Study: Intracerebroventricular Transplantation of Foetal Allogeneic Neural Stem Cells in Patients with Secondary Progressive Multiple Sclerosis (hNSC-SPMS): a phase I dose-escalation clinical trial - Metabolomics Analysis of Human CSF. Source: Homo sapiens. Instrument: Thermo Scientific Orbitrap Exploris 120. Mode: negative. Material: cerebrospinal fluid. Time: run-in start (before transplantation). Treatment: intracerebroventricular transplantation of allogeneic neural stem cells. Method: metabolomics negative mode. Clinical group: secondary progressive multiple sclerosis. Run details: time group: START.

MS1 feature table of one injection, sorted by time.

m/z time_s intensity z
125.9003 138 4.1e5 -
368.2160 138 2.7e5 -
367.1610 138 1.7e5 -
66.0098 138 1.3e5 -
729.1416 138 1.1e6 1
662.0561 138 6.2e5 1
82.9541 138 3.7e5 -
166.9937 138 3.0e5 -
715.1263 138 2.8e5 1
520.3932 138 1.9e5 -
405.3042 138 1.8e5 -
118.9183 138 1.7e5 -
366.1632 138 1.5e5 -
685.1699 138 1.2e5 -
134.0472 138 1.0e5 -
463.0589 139 1.0e6 1
593.1225 139 7.3e5 1
392.3094 139 4.1e5 -
391.0196 139 2.3e5 -
953.1227 139 2.1e5 -
655.0690 139 1.8e5 -
817.1576 139 1.7e5 -
659.0272 139 1.5e5 -
617.1013 139 1.2e5 -
820.5629 139 1.1e5 -
534.3540 139 1.1e5 -
902.5221 139 9.9e4 -
298.1563 139 8.4e4 -
733.1374 139 7.9e4 -
705.0970 139 5.5e5 1
269.2122 139 5.0e5 1
945.1832 139 4.6e5 1
126.9359 139 1.2e5 -
281.2487 139 1.2e5 -
733.1164 139 9.8e4 -
537.3834 139 8.0e4 -
136.8632 139 5.3e5 -
944.1850 139 3.8e5 -
197.1547 139 3.1e5 -
793.1681 139 1.6e5 -
507.1215 139 1.3e5 -
381.1955 139 1.2e5 -
372.2940 139 1.1e5 -
527.4500 139 1.0e5 -
378.2939 139 8.7e4 -
957.1513 139 8.3e4 -
499.0721 139 1.3e6 1
445.0848 139 7.4e5 -
669.1207 139 7.2e5 1
526.0910 139 4.5e5 1
943.1840 139 3.8e5 -
931.1308 139 3.3e5 -
275.0364 139 2.5e5 -
418.3440 139 2.2e5 -
502.0686 139 2.1e5 -
129.0557 139 1.5e5 -
948.1803 139 1.1e5 -
155.8742 139 1.1e5 -
291.2001 139 9.8e4 -
956.1516 139 7.3e4 -
343.1710 140 7.7e5 -
333.1382 140 3.4e5 -
253.0753 140 2.0e5 -
933.1298 140 1.6e5 1
526.2031 140 1.3e5 -
393.1591 140 1.3e5 -
709.0922 140 1.2e5 -
366.1678 140 1.1e5 -
277.0334 140 9.5e4 -
119.9329 140 8.6e4 -
118.0159 140 8.0e4 -
65.0145 140 6.3e5 -
732.1163 140 1.6e5 -
293.1793 140 1.4e5 -
525.0415 140 1.3e5 -
348.2033 140 6.9e4 -
497.0928 140 1.3e5 -
421.2991 140 8.1e4 -
509.0645 141 8.0e5 -
333.2284 141 7.8e5 -
417.1722 141 9.9e4 -
958.1512 141 9.3e4 -
417.2678 141 9.2e4 -
156.9909 141 6.5e4 -
379.2442 141 6.3e4 -
376.0408 141 1.2e6 -
449.0977 141 1.1e6 1
413.0154 141 8.7e5 -
507.0308 141 8.3e5 -
436.0410 141 7.8e5 -
377.0389 141 4.6e5 -
437.1277 141 4.1e5 -
729.0870 141 1.6e5 1
313.0421 141 1.6e5 -
201.9575 141 9.8e4 -
359.0107 141 9.7e4 -
371.0659 141 1.3e6 -
649.0885 141 2.5e5 -
675.0959 141 2.1e5 -
355.2491 141 1.7e5 -
342.1728 141 1.6e5 -
344.1747 141 1.4e5 -
93.0207 141 1.4e5 -
749.1321 141 1.3e5 -
235.0648 141 1.3e5 -
248.5816 141 1.3e5 -
790.1451 141 1.1e5 -
71.0139 141 9.0e4 -
794.5477 141 6.7e4 -
810.1316 141 6.4e4 -
389.0402 141 4.3e5 1
515.0670 141 2.7e5 1
237.0440 141 1.6e5 -
589.3362 141 1.6e5 -
160.9371 141 9.9e4 -
579.3576 141 7.4e4 -
515.4501 142 6.2e5 -
806.1349 142 4.4e5 1
327.0942 142 2.5e5 -
441.0655 142 2.2e5 -
491.3593 142 1.5e5 -
440.0690 142 1.3e5 -
653.0876 142 1.1e5 -
655.1594 142 6.6e4 -
804.1604 142 1.8e5 -
820.5630 142 9.0e4 -
676.0938 142 7.3e4 -
793.1680 142 7.1e4 -
883.0824 142 6.9e4 -
645.1304 142 5.8e5 1
559.0387 142 4.5e5 1
586.0577 142 2.4e5 -
803.1602 142 2.1e5 -
493.0333 142 1.5e5 -
821.1166 142 1.1e5 -
881.0832 142 1.1e5 -
464.1137 142 9.6e4 -
285.2436 142 9.3e4 -
635.0371 142 1.0e6 -
599.0603 142 8.1e5 1
637.0339 142 5.1e5 -
368.2655 142 3.1e5 -
445.1124 142 2.2e5 -
672.1493 142 1.9e5 -
199.1704 142 1.3e5 -
670.1755 142 1.2e5 -
822.1166 142 1.1e5 -
614.3585 142 9.7e4 -
466.3102 142 6.9e4 -
571.1113 142 6.6e4 -
409.2726 143 1.2e6 1
519.1036 143 8.1e5 1
419.3017 143 4.1e5 -
649.0888 143 2.3e5 -
512.3619 143 1.7e5 -
441.2630 143 2.3e5 -
450.0930 143 1.0e6 1
300.0257 143 7.9e5 -
247.0440 143 6.8e5 -
359.0475 143 5.8e5 -
282.9952 143 3.5e5 -
87.0088 143 3.4e5 -
342.1779 143 3.3e5 -
535.4021 143 1.9e5 -
127.8973 143 1.6e5 -
74.9908 144 9.9e5 -
118.9328 144 8.4e5 -
595.1018 144 7.8e5 1
169.0344 144 7.2e5 -
265.1479 144 7.2e5 -
134.8661 144 6.6e5 -
68.9958 144 3.7e5 -
236.0962 144 3.4e5 -
275.0544 144 3.1e5 -
94.9808 144 2.8e5 -
74.9900 144 2.7e5 -
467.2322 144 2.5e5 -
669.1748 144 2.1e5 -
585.5282 144 2.0e5 -
100.9337 144 2.0e5 -
163.0401 144 1.8e5 -
142.0203 144 1.4e5 -
99.9257 144 4.3e5 -
617.4819 144 2.3e5 -
579.1247 144 2.0e5 -
527.2531 144 1.8e5 -
673.1508 144 1.6e5 -
588.3414 144 1.6e5 -
507.0852 144 1.4e5 -
134.8648 144 1.2e6 -
417.2859 144 4.3e5 -
523.1164 144 1.0e6 -
445.0846 144 9.0e5 -
302.0050 144 7.8e5 -
509.1008 145 1.2e6 -
228.9661 145 9.9e5 -
539.0932 145 1.1e6 -
541.0905 145 3.7e5 -
468.2899 145 1.1e6 1
453.0365 145 6.8e5 -
